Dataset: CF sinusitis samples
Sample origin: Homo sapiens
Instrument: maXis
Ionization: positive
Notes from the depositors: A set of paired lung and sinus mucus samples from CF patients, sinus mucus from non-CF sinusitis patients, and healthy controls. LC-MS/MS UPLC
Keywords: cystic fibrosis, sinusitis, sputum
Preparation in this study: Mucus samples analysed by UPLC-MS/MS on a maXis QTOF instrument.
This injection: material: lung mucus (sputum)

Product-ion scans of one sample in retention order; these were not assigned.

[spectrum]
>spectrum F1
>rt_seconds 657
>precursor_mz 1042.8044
[135.0031, 32];[150.9749, 43];[158.9676, 41];[226.9552, 100];[242.9259, 68];
[293.0840, 40];[294.9379, 55];[325.0377, 45];[362.9320, 70];[376.9594, 35];
[413.1802, 36];[413.2688, 41];[430.9194, 61];[433.9696, 44];[434.8863, 37];
[462.8720, 48];[498.9033, 80];[499.9108, 32];[511.5786, 32];[566.8875, 53];
[624.8716, 39];[634.8950, 40];[647.5739, 46];[649.5927, 39];[678.8215, 39];
[694.9173, 36];[702.8705, 68];[703.8694, 32];[705.2698, 38];[747.4778, 35];
[770.8395, 40];[770.8782, 46];[774.8366, 34];[829.7849, 46];[868.8270, 37];
[878.8104, 59]

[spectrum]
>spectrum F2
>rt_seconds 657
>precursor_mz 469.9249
[116.0546, 38];[128.9561, 32];[129.9886, 100];[132.9920, 51];[135.0517, 14];
[156.9482, 47];[158.9591, 34];[172.1141, 43];[173.1325, 46];[197.9800, 63];
[200.1318, 13];[200.9625, 95];[226.9589, 40];[241.9157, 32];[265.9620, 21];
[302.2204, 38];[340.3334, 33];[342.0317, 24];[406.0951, 34];[467.3745, 44];
[468.0071, 13];[468.3129, 37]

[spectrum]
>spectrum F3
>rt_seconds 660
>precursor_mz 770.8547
[158.9666, 10];[164.0081, 10];[184.0766, 27];[200.9604, 9];[216.0742, 8];
[226.9544, 100];[227.9584, 7];[228.9570, 11];[253.1749, 7];[265.2506, 9];
[265.9479, 9];[265.9706, 8];[294.9381, 29];[309.9990, 8];[350.0355, 9];
[362.8513, 10];[362.9265, 87];[369.1908, 7];[378.9133, 8];[381.1441, 8];
[397.1810, 8];[413.2693, 9];[420.8810, 8];[430.9155, 42];[430.9773, 7];
[432.9172, 8];[436.6769, 8];[465.9256, 10];[472.0067, 10];[494.5677, 8];
[629.5598, 7];[631.5707, 7];[647.5198, 9];[647.5828, 8];[660.8458, 8];
[740.5511, 7]

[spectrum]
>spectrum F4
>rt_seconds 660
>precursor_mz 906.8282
[150.1275, 16];[200.9491, 15];[226.9507, 100];[265.9804, 17];[270.9862, 18];
[362.9292, 43];[363.9416, 16];[364.9432, 18];[365.1283, 19];[365.9247, 16];
[378.9055, 15];[384.8792, 14];[430.9197, 52];[432.9337, 19];[433.9074, 14];
[434.9403, 19];[436.8974, 15];[470.8962, 17];[498.9040, 85];[498.9457, 16];
[499.9156, 18];[500.9036, 17];[562.4001, 16];[566.8939, 64];[610.8572, 14];
[613.8170, 15];[634.8951, 17];[668.8510, 16];[669.5099, 15];[693.6220, 16];
[739.3060, 20];[757.1286, 14];[760.8405, 16];[780.5587, 20];[840.5938, 23];
[904.6497, 15]

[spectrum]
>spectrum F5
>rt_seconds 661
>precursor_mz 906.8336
[123.0410, 13];[132.9897, 14];[158.9631, 21];[200.9535, 16];[216.9248, 14];
[226.9530, 52];[242.9290, 13];[268.9626, 16];[270.9761, 24];[294.9457, 19];
[362.9280, 64];[363.9250, 13];[369.1908, 12];[381.3112, 13];[405.9227, 14];
[425.9228, 13];[430.9194, 100];[431.9198, 27];[434.8988, 13];[498.9040, 24];
[499.9057, 12];[500.9214, 14];[562.5039, 13];[565.1834, 13];[566.8940, 55];
[567.3429, 17];[567.8901, 13];[568.9178, 14];[634.1340, 13];[634.8834, 16];
[683.8084, 13];[754.5461, 13];[774.8477, 16];[809.1222, 17];[831.9648, 12];
[867.8770, 16]

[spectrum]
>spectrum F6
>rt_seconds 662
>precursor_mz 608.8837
[135.0031, 21];[158.9667, 47];[183.1078, 18];[184.2109, 15];[200.9544, 100];
[226.9555, 27];[238.1294, 14];[265.9666, 48];[268.3127, 16];[268.9389, 14];
[268.9651, 17];[270.9838, 35];[271.0678, 14];[271.9893, 18];[282.3199, 15];
[294.9500, 26];[333.9522, 25];[334.0186, 19];[336.9321, 100];[337.0882, 16];
[337.9474, 19];[338.9726, 21];[340.2122, 16];[354.1508, 19];[355.0652, 21];
[378.9171, 16];[404.9166, 28];[405.1011, 15];[405.1532, 15];[406.9578, 21];
[413.2773, 18];[465.2300, 16];[469.9443, 15];[544.1208, 16];[574.8431, 16];
[606.3893, 18]

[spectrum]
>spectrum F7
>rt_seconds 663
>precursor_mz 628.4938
[90.9746, 14];[135.0101, 13];[150.9749, 14];[158.9679, 15];[200.9548, 16];
[218.9212, 12];[226.9542, 35];[228.9480, 12];[231.9298, 13];[284.9102, 14];
[288.0328, 12];[308.9102, 14];[326.2479, 14];[354.9489, 13];[357.1420, 15];
[366.9134, 13];[376.9556, 12];[379.2969, 12];[434.9029, 31];[464.5305, 15];
[517.2388, 15];[542.5482, 14];[548.4235, 13];[549.8552, 13];[560.5034, 100];
[560.7729, 14];[561.3811, 12];[561.5076, 45];[562.4614, 14];[562.5149, 14];
[565.9406, 11];[582.3444, 12];[625.4737, 23];[625.6508, 14];[626.4076, 13];
[626.6439, 21]

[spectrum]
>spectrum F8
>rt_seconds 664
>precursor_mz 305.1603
[91.0557, 61];[212.2402, 63];[213.2447, 18];[240.1329, 24];[305.1632, 100]

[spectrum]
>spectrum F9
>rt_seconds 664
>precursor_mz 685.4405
[122.9483, 14];[123.0455, 21];[135.0031, 15];[150.1300, 23];[151.1339, 21];
[194.1216, 22];[214.9610, 15];[226.9514, 59];[265.9609, 14];[270.9761, 16];
[273.1788, 18];[285.2765, 18];[322.8813, 15];[343.1331, 24];[354.9152, 15];
[362.9272, 17];[371.1666, 21];[394.8879, 15];[403.1807, 21];[434.9071, 17];
[455.8469, 24];[465.2214, 14];[466.8712, 23];[469.9250, 17];[470.9264, 14];
[479.2332, 16];[494.5765, 14];[530.8560, 17];[550.5228, 22];[560.5091, 16];
[619.5267, 55];[620.5377, 15];[626.8531, 17];[652.8532, 16];[683.4337, 16];
[685.4404, 100]

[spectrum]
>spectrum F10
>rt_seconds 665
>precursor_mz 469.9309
[129.9892, 100];[130.9913, 27];[134.9962, 24];[137.0527, 32];[157.0853, 25];
[158.9742, 37];[161.0157, 38];[197.9712, 31];[200.9584, 34];[226.9559, 27];
[231.9238, 35];[263.7552, 12];[265.1307, 34];[265.9671, 44];[267.2640, 13];
[287.9551, 22];[301.2040, 34];[321.2419, 23];[329.1733, 37];[332.1553, 24];
[353.1403, 34];[356.2399, 16];[451.2441, 39];[467.2669, 18];[467.4820, 34]

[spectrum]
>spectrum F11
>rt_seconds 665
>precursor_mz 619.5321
[158.9591, 17];[167.0076, 15];[193.0914, 16];[200.9527, 29];[218.9270, 10];
[226.9531, 19];[243.9568, 20];[265.9706, 22];[282.9619, 25];[298.9150, 14];
[299.9274, 20];[311.9362, 10];[348.2468, 18];[356.4090, 22];[401.9508, 14];
[413.2652, 12];[413.2975, 16];[434.3926, 20];[437.8963, 11];[519.3320, 17];
[520.5981, 12];[540.0173, 17];[558.0005, 14];[560.5138, 12];[574.8478, 13];
[590.8083, 14];[603.5356, 16];[605.9042, 9];[616.1514, 16];[616.4626, 10];
[616.5839, 14];[617.1616, 26];[617.4245, 14];[617.4661, 12];[617.5434, 15];
[619.5350, 100]

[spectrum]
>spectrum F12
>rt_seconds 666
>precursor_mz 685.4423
[150.1227, 23];[158.9692, 30];[200.9491, 41];[226.9523, 93];[230.9337, 29];
[234.0411, 19];[265.9674, 20];[270.9851, 38];[275.9125, 26];[277.9692, 22];
[289.0876, 19];[293.1351, 19];[294.9404, 26];[312.8824, 26];[332.1481, 22];
[360.3271, 26];[362.9360, 27];[365.1257, 19];[366.9343, 25];[403.2886, 25];
[411.8867, 21];[417.1298, 26];[421.0492, 18];[456.8715, 24];[494.5854, 19];
[524.8251, 22];[549.2814, 19];[558.9271, 20];[566.8832, 19];[601.5424, 21];
[619.5281, 98];[620.5422, 37];[638.8033, 23];[683.4249, 19];[683.6367, 18];
[685.4406, 100]

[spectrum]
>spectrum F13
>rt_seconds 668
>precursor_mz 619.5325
[135.0101, 36];[151.1363, 24];[200.9507, 42];[203.0734, 16];[205.0834, 31];
[219.0596, 25];[226.9550, 36];[248.9399, 32];[257.1008, 15];[265.9609, 21];
[270.9942, 26];[308.9171, 17];[320.9637, 18];[322.8705, 29];[349.1982, 26];
[353.1066, 26];[362.9272, 16];[363.1736, 21];[366.9084, 17];[378.3362, 21];
[397.2326, 30];[404.9128, 28];[437.8755, 22];[472.8979, 25];[500.1689, 20];
[516.2526, 17];[526.8605, 19];[540.0155, 15];[543.8377, 15];[552.7524, 24];
[557.5540, 20];[560.4902, 18];[617.2584, 23];[617.4633, 23];[617.7975, 26];
[619.5299, 100]

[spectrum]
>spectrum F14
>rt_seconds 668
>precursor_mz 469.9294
[129.9893, 56];[132.9897, 36];[152.1509, 32];[158.9635, 100];[172.0866, 7];
[197.9753, 33];[200.9563, 30];[204.9295, 29];[226.9456, 25];[233.1225, 25];
[239.0917, 37];[240.9231, 29];[266.0810, 30];[267.1566, 27];[279.1217, 30];
[284.0174, 29];[295.1523, 22];[311.2090, 29];[317.1778, 34];[331.1840, 32];
[343.1331, 18];[355.1477, 27];[370.8867, 29];[387.1745, 21];[399.1825, 43];
[399.2541, 22];[413.2611, 17];[425.7667, 11];[467.5552, 29]

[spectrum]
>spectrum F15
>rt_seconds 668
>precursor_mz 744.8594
[150.1202, 25];[158.9616, 43];[200.9536, 27];[226.9524, 100];[227.9554, 24];
[265.9628, 23];[271.9762, 26];[294.9438, 22];[333.9677, 25];[336.9353, 55];
[337.9255, 26];[362.9305, 21];[364.9279, 23];[383.3308, 27];[401.9385, 41];
[404.9209, 42];[406.9516, 25];[407.9219, 27];[430.8575, 27];[430.9238, 23];
[469.9253, 20];[472.9077, 60];[474.9420, 27];[476.1830, 23];[506.9437, 20];
[540.8878, 55];[541.9075, 39];[603.5375, 23];[605.5539, 71];[606.5361, 24];
[607.5416, 25];[608.8674, 98];[692.7051, 25];[705.4811, 23];[741.6563, 24];
[742.5400, 24]

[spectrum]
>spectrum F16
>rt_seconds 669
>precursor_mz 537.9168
[129.9849, 23];[130.0024, 13];[135.0008, 27];[147.0635, 25];[151.1314, 22];
[158.9642, 20];[197.9743, 17];[198.9510, 15];[200.9526, 100];[201.9716, 16];
[222.9739, 16];[226.9501, 24];[230.9277, 18];[254.2784, 18];[264.1206, 15];
[264.2661, 16];[265.9677, 30];[269.3079, 20];[282.3186, 25];[290.0968, 14];
[298.3028, 16];[306.9579, 14];[366.2598, 11];[376.8976, 19];[390.1446, 19];
[401.2249, 21];[402.9210, 17];[437.2302, 21];[467.3486, 17];[492.5480, 15];
[494.5455, 19];[499.2747, 23];[520.5754, 25];[534.5077, 14];[535.3868, 12];
[536.3451, 17]

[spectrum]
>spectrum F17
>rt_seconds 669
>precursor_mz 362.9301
[90.9790, 37];[125.8807, 12];[140.9665, 25];[158.9705, 100];[161.0132, 24];
[184.2055, 7];[212.0443, 30];[212.0733, 21];[226.9519, 25];[226.9918, 12];
[230.0651, 20];[240.0589, 46];[249.1064, 16];[256.1762, 30];[308.0852, 18];
[359.7682, 13]

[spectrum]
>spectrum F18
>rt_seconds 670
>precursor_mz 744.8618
[158.9666, 20];[184.0691, 26];[200.9554, 64];[209.0756, 20];[211.0977, 24];
[219.0655, 23];[226.9550, 92];[227.9614, 26];[242.9258, 22];[265.1371, 23];
[265.9628, 78];[266.9680, 24];[270.9779, 59];[271.9779, 32];[294.9489, 45];
[308.3158, 28];[336.9296, 100];[337.9319, 20];[362.9289, 31];[365.0610, 23];
[371.8724, 21];[402.9609, 20];[404.9231, 54];[430.9066, 22];[441.9411, 24];
[469.9336, 21];[472.9094, 21];[485.9222, 21];[545.1147, 21];[579.8881, 24];
[606.5565, 30];[664.4729, 22];[676.5781, 23];[684.4642, 21];[742.5872, 23];
[742.9902, 21]

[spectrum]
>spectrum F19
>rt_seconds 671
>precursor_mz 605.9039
[129.9925, 24];[137.0550, 13];[154.0545, 14];[158.9668, 24];[197.9739, 22];
[200.9527, 100];[211.0920, 13];[226.9544, 47];[227.0518, 11];[228.9570, 11];
[230.9247, 20];[240.2625, 16];[265.9654, 31];[266.9675, 19];[268.2931, 15];
[282.3224, 15];[296.3468, 13];[330.8871, 10];[336.9297, 32];[353.3460, 15];
[365.1865, 13];[366.9190, 10];[391.1319, 15];[391.3208, 11];[397.1929, 10];
[399.0593, 11];[420.8957, 15];[466.8540, 12];[473.3524, 12];[504.8801, 11];
[520.5869, 18];[538.3889, 10];[546.5933, 11];[552.6120, 11];[556.8282, 11];
[603.4097, 17]

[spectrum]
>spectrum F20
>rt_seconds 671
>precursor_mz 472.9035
[129.9910, 100];[135.0055, 93];[135.0956, 22];[139.0191, 29];[158.9705, 54];
[160.9734, 37];[197.9697, 24];[200.9532, 29];[203.9308, 35];[216.1502, 17];
[222.8996, 25];[225.1068, 31];[226.9566, 32];[227.9554, 35];[229.1076, 27];
[244.8840, 34];[264.1270, 23];[270.9761, 20];[284.8766, 18];[309.9114, 34];
[322.8777, 33];[339.1559, 18];[367.1859, 34];[385.0042, 21];[399.1388, 9];
[414.2448, 29];[417.3656, 34];[431.3203, 26];[470.3954, 35];[471.3109, 35];
[471.3384, 27]

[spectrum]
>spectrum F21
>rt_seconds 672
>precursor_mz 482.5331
[140.9547, 5];[150.9749, 5];[158.9692, 6];[164.9334, 6];[164.9513, 6];
[180.9544, 8];[219.0655, 5];[226.2518, 7];[239.1378, 10];[242.2842, 9];
[246.2218, 6];[254.2827, 14];[258.2794, 12];[282.3295, 7];[286.3060, 8];
[287.3003, 5];[298.9184, 6];[301.1453, 6];[312.8648, 5];[324.1556, 7];
[324.3634, 8];[344.1440, 5];[350.9819, 6];[363.8680, 5];[371.1704, 6];
[400.2967, 5];[402.7932, 7];[413.2652, 5];[416.1386, 5];[464.5335, 6];
[465.5236, 15];[480.3012, 7];[480.4321, 6];[480.4975, 8];[480.5612, 10];
[482.5319, 100]

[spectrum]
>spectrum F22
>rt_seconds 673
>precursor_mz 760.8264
[158.9636, 28];[164.0094, 28];[184.0741, 84];[200.9505, 52];[207.9548, 27];
[216.9351, 21];[217.9241, 22];[226.9539, 100];[238.9809, 20];[242.9258, 20];
[249.1944, 21];[299.9240, 33];[315.1925, 20];[327.0464, 29];[334.9650, 19];
[336.9349, 20];[338.2695, 20];[352.8952, 26];[354.8947, 21];[355.0464, 22];
[418.9242, 19];[420.8916, 27];[466.8497, 21];[481.1652, 23];[488.8704, 23];
[490.8701, 26];[495.5768, 25];[535.8521, 20];[570.8657, 22];[577.8339, 25];
[588.7977, 23];[620.5381, 21];[686.4547, 19];[691.3701, 20];[718.5074, 22];
[758.1694, 22]

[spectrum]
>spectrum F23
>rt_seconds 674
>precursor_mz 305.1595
[91.0566, 75];[212.2372, 100];[213.2400, 51];[223.8455, 21];[246.1375, 18];
[290.1782, 52]

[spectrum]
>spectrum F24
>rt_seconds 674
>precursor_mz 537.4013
[129.9888, 77];[130.0059, 23];[135.0054, 19];[158.9651, 54];[196.9825, 20];
[197.9725, 27];[200.9552, 87];[208.9519, 25];[226.9516, 34];[230.9351, 19];
[256.1252, 22];[265.9667, 45];[266.9657, 22];[268.9372, 29];[276.9316, 18];
[282.3228, 34];[283.2934, 30];[287.3239, 18];[302.8608, 22];[341.2004, 22];
[358.1732, 29];[359.2513, 20];[370.1971, 21];[375.2072, 27];[398.8645, 19];
[414.2732, 17];[434.9029, 24];[488.8307, 24];[494.5219, 45];[495.5330, 19];
[520.5164, 24];[520.8161, 18];[534.8344, 25];[535.4145, 19];[535.5941, 22];
[537.3995, 100]

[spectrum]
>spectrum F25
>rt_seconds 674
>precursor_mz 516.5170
[106.9514, 70];[107.9655, 56];[115.0235, 40];[135.0054, 40];[158.9688, 48];
[174.9388, 47];[200.9519, 45];[209.0843, 38];[226.9562, 100];[242.2780, 21];
[242.9306, 32];[270.1511, 49];[280.2667, 43];[308.1516, 34];[312.1331, 26];
[334.8703, 35];[381.2956, 40];[403.8563, 21];[417.2965, 34];[420.8531, 42];
[422.8192, 22];[434.8407, 47];[448.3022, 22];[449.3626, 41];[469.3298, 29];
[484.8962, 5];[513.4167, 44];[514.3958, 33];[516.5151, 29]

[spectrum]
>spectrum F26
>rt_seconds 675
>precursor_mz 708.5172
[135.0008, 12];[135.1234, 10];[147.9966, 13];[158.9616, 23];[174.9572, 10];
[184.0845, 15];[199.0381, 10];[226.9526, 21];[243.9428, 16];[270.9859, 16];
[285.0211, 10];[362.9251, 13];[368.8811, 10];[379.9211, 10];[389.9166, 12];
[408.2878, 10];[416.8778, 11];[437.1980, 20];[469.9120, 10];[495.2737, 19];
[495.5728, 11];[515.9149, 13];[539.8074, 14];[551.3322, 45];[552.3340, 31];
[558.9506, 10];[575.4683, 11];[607.3965, 41];[608.3921, 29];[609.3883, 17];
[637.5214, 13];[663.4574, 100];[664.4596, 50];[665.5558, 11];[693.8160, 12];
[705.4706, 12]

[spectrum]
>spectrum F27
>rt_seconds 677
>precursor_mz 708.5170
[158.9643, 19];[185.0790, 17];[192.9200, 15];[212.1023, 19];[226.9489, 44];
[241.9157, 17];[265.9609, 22];[270.9793, 17];[301.2125, 17];[319.2226, 17];
[336.9165, 19];[354.3118, 24];[362.9257, 17];[377.2454, 22];[394.8839, 22];
[434.8905, 16];[465.2214, 18];[496.2672, 19];[504.2408, 19];[507.8178, 24];
[514.9149, 17];[526.8788, 17];[551.3304, 63];[557.8595, 15];[579.9839, 16];
[584.9311, 15];[607.3950, 100];[608.3959, 64];[608.4764, 15];[609.3965, 27];
[623.4943, 17];[641.4620, 21];[663.4543, 77];[664.4641, 41];[665.4482, 16];
[665.4839, 18]

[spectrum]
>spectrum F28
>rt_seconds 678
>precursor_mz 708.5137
[129.9902, 30];[132.9873, 20];[138.0611, 20];[158.9688, 25];[174.9519, 20];
[215.0661, 20];[218.9300, 32];[226.9501, 100];[254.9418, 22];[265.9576, 22];
[301.8987, 23];[309.9849, 22];[341.9839, 23];[362.9120, 22];[371.1551, 22];
[401.9428, 27];[404.9289, 22];[495.2700, 44];[496.2932, 31];[502.8787, 20];
[517.8681, 21];[523.2078, 24];[535.0093, 21];[539.2296, 20];[539.8351, 27];
[540.8882, 38];[551.3361, 79];[552.3352, 30];[607.3942, 99];[608.3931, 29];
[609.4005, 20];[610.4933, 21];[663.4561, 84];[663.5097, 33];[664.4578, 51];
[705.8195, 21]

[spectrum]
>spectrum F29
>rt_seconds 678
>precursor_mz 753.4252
[135.0517, 17];[158.9666, 13];[164.0145, 13];[226.9505, 16];[227.9493, 17];
[228.9661, 14];[230.9398, 20];[294.9388, 14];[344.8716, 16];[361.2683, 27];
[397.3794, 16];[403.2246, 19];[412.2059, 13];[420.8817, 14];[430.9071, 14];
[463.8745, 15];[464.9338, 16];[472.9195, 13];[495.5551, 13];[502.8907, 14];
[510.9125, 14];[611.5334, 18];[619.5251, 13];[619.5771, 15];[685.4360, 100];
[686.4374, 52];[687.4346, 14];[688.7299, 13];[689.1792, 13];[707.5105, 14];
[710.3916, 27];[711.3624, 15];[711.4054, 18];[712.3697, 21];[712.4091, 18];
[726.4510, 14]

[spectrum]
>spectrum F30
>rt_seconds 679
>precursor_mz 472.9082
[103.0153, 25];[129.9884, 52];[135.0052, 71];[158.9652, 28];[177.1251, 24];
[197.9809, 18];[200.9547, 100];[211.0920, 22];[226.9529, 17];[251.0293, 23];
[270.9204, 14];[270.9745, 16];[273.0834, 12];[296.1652, 32];[325.2565, 5];
[337.9291, 16];[349.1833, 19];[372.1948, 24];[387.2489, 20];[432.4328, 12];
[438.2962, 24];[470.3306, 19];[471.3286, 13];[471.3563, 36];[471.4016, 17]
